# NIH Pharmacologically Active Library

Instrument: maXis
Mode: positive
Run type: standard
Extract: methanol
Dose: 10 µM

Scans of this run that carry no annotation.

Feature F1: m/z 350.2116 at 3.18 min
BEGIN PEAKS
102.094/0.269
102.114/0.161
110.100/0.175
123.115/0.148
143.096/0.229
145.031/0.188
145.049/0.144
145.069/0.282
159.065/0.161
191.901/0.139
194.904/0.179
202.107/1.000
216.123/0.659
228.122/0.157
235.134/0.063
244.077/0.148
245.151/0.206
252.915/0.179
285.174/0.188
334.852/0.103
335.213/0.148
338.098/0.090
END PEAKS

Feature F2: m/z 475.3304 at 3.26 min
BEGIN PEAKS
146.931/0.190
223.085/0.158
269.808/0.036
287.295/0.122
305.909/0.054
320.853/0.213
354.955/0.190
359.250/0.158
395.909/0.109
418.014/0.149
452.220/0.118
456.535/0.249
456.837/0.050
465.140/0.149
473.253/0.091
475.328/1.000
END PEAKS

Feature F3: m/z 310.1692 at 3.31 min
BEGIN PEAKS
74.049/0.298
109.063/0.347
112.108/0.387
120.060/0.298
123.080/0.306
123.115/0.331
129.073/0.306
152.139/0.427
168.142/0.379
170.151/0.290
182.792/0.323
196.140/0.202
197.044/1.000
198.054/0.484
204.090/0.258
205.138/0.153
228.137/0.314
239.082/0.274
268.154/0.339
268.920/0.266
286.911/0.403
END PEAKS

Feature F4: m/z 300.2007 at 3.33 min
BEGIN PEAKS
44.911/0.211
65.096/0.231
91.052/0.186
91.991/0.166
93.071/0.162
96.082/0.158
108.086/0.198
124.109/0.247
126.054/0.190
139.971/0.182
146.049/0.219
152.143/1.000
153.149/0.186
159.063/0.134
202.110/0.223
202.136/0.142
204.096/0.158
205.101/0.202
216.122/0.134
239.089/0.202
255.145/0.146
256.154/0.190
END PEAKS

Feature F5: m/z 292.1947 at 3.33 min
BEGIN PEAKS
47.920/0.159
77.993/0.153
89.097/0.136
93.069/0.173
96.084/0.146
98.979/0.139
129.073/0.183
134.070/0.146
137.045/0.153
138.129/1.000
140.869/0.193
143.068/0.149
145.053/0.173
148.984/0.142
152.145/0.854
174.102/0.159
192.909/0.183
201.087/0.169
207.984/0.139
217.050/0.139
227.137/0.159
236.127/0.163
END PEAKS

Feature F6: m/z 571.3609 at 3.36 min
BEGIN PEAKS
95.080/0.163
119.958/0.145
152.036/0.150
152.144/0.996
153.146/0.273
154.144/0.167
244.133/0.154
249.056/0.119
319.262/0.110
369.699/0.181
404.253/0.137
424.977/0.150
436.802/0.181
438.874/0.128
448.250/0.471
449.258/0.167
450.229/0.159
450.259/0.185
463.176/0.198
503.144/0.137
567.283/0.132
571.356/1.000
END PEAKS

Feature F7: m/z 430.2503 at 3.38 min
BEGIN PEAKS
64.014/0.148
95.084/0.107
99.044/0.186
102.092/0.126
115.039/0.107
116.045/0.109
129.109/0.107
136.996/0.131
144.069/0.145
159.069/0.306
160.068/0.139
216.123/1.000
217.127/0.191
221.071/0.117
242.133/0.112
258.031/0.126
283.888/0.107
298.206/0.098
299.200/0.109
313.213/0.123
320.953/0.107
338.165/0.107
END PEAKS

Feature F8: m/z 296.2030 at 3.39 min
BEGIN PEAKS
91.054/0.131
93.071/0.156
98.092/0.141
103.092/0.192
114.087/0.128
138.131/0.137
152.060/0.141
152.145/1.000
165.068/0.371
166.079/0.156
177.071/0.144
178.077/0.144
179.087/0.150
195.088/0.329
202.108/0.115
202.844/0.125
205.115/0.153
209.091/0.125
210.114/0.134
216.134/0.115
237.131/0.121
238.150/0.131
END PEAKS

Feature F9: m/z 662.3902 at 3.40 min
BEGIN PEAKS
108.855/0.237
152.143/0.452
168.132/0.419
169.137/0.258
229.013/0.258
383.272/0.237
403.251/0.231
404.258/0.258
431.860/0.263
439.266/0.258
448.245/1.000
449.251/0.489
450.265/0.247
462.255/0.253
476.281/0.263
559.342/0.242
571.355/0.479
587.356/0.511
599.379/0.349
600.385/0.414
602.369/0.269
662.399/0.237
END PEAKS

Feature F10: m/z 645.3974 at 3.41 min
BEGIN PEAKS
152.145/0.661
153.147/0.199
156.003/0.195
168.135/0.219
170.154/0.785
171.154/0.291
229.073/0.187
346.839/0.231
430.236/0.175
445.037/0.191
447.246/0.239
448.247/1.000
451.265/0.151
482.717/0.191
495.216/0.191
505.728/0.183
571.337/0.155
572.338/0.311
599.380/0.354
600.391/0.354
601.382/0.163
625.314/0.171
END PEAKS

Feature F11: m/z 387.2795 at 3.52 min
BEGIN PEAKS
147.958/0.172
148.096/0.168
149.023/0.157
161.004/0.101
174.975/0.153
175.897/0.157
178.123/0.463
179.116/0.164
191.989/0.157
202.102/0.183
205.133/1.000
205.783/0.160
206.125/0.388
207.127/0.131
208.901/0.116
237.101/0.142
265.054/0.131
277.135/0.160
284.194/0.086
293.138/0.198
303.231/0.202
354.955/0.086
END PEAKS

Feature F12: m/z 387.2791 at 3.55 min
BEGIN PEAKS
82.906/0.146
146.049/0.178
149.025/0.265
153.027/0.158
155.069/0.166
156.949/0.142
178.119/0.534
190.957/0.146
196.136/0.257
199.122/0.134
205.130/1.000
205.164/0.170
206.057/0.091
206.136/0.253
225.135/0.126
232.114/0.142
255.120/0.138
256.900/0.170
258.325/0.111
258.907/0.186
305.227/0.119
333.856/0.174
END PEAKS
